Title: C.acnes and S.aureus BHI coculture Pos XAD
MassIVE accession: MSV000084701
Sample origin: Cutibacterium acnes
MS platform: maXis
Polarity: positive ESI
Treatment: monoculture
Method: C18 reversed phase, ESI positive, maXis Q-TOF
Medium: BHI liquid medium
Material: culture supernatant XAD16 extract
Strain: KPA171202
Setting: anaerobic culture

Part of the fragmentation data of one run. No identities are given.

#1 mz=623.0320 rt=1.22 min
mz           int
-------------------------
393.9708     16
413.9755     12
415.9726     11
455.9879     18
475.9927     20
477.9885     36
540.0060     95
541.0080     12
558.0187     31
623.0325     100

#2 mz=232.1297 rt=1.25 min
mz           int
-------------------------
110.0262     7
110.0735     100
127.0909     6
129.1041     35
152.0737     11
162.1023     14
175.1205     14
202.9637     7
207.1237     16
217.1063     8

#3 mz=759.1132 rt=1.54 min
mz           int
-------------------------
121.0666     39
138.0927     8
622.0295     100
623.0312     16

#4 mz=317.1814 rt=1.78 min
mz           int
-------------------------
98.0636      9
130.0517     94
131.0549     7
136.0769     11
143.1186     61
147.0774     37
171.1484     7
216.1034     13
233.1286     41
261.1234     100

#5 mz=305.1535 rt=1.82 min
mz           int
-------------------------
136.0768     24
155.1182     8
173.1293     19
185.0953     11
203.1034     12
209.1033     12
227.1143     100
228.1177     14
244.1402     65
245.1438     7

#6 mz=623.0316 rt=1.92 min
mz           int
-------------------------
331.9530     11
393.9696     15
413.9768     11
415.9723     12
455.9868     19
475.9933     21
477.9897     38
540.0052     93
558.0179     34
623.0313     100

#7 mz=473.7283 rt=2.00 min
mz           int
-------------------------
129.1048     42
143.1192     100
159.0782     15
171.0781     17
177.0876     43
186.1237     32
187.1075     27
299.1707     37
388.6726     28
414.1980     21

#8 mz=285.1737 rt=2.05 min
mz           int
-------------------------
110.0739     44
181.0978     38
183.1497     46
185.1031     27
203.1022     74
211.1186     22
229.1008     89
253.1648     100
254.1653     22
270.1909     27

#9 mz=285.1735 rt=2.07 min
mz           int
-------------------------
110.0738     28
175.1105     24
181.0963     37
183.1502     100
185.1032     25
185.1647     42
203.1032     64
229.1009     89
253.1674     44
270.1919     25

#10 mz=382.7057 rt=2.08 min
mz           int
-------------------------
110.0718     20
127.0882     16
155.0831     14
156.0762     16
187.1073     100
225.0981     18
228.1298     15
237.1339     16
254.1618     27
311.1836     31

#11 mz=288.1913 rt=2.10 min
mz           int
-------------------------
125.0695     11
153.0666     22
153.1040     29
163.0864     12
181.0979     53
183.1502     14
185.1637     24
187.1460     11
201.1039     18
229.1006     100

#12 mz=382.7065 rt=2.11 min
mz           int
-------------------------
155.0800     25
156.0772     21
187.1083     100
195.1130     15
225.0982     16
231.1241     15
254.1600     19
283.1863     15
311.1852     17
339.1781     20
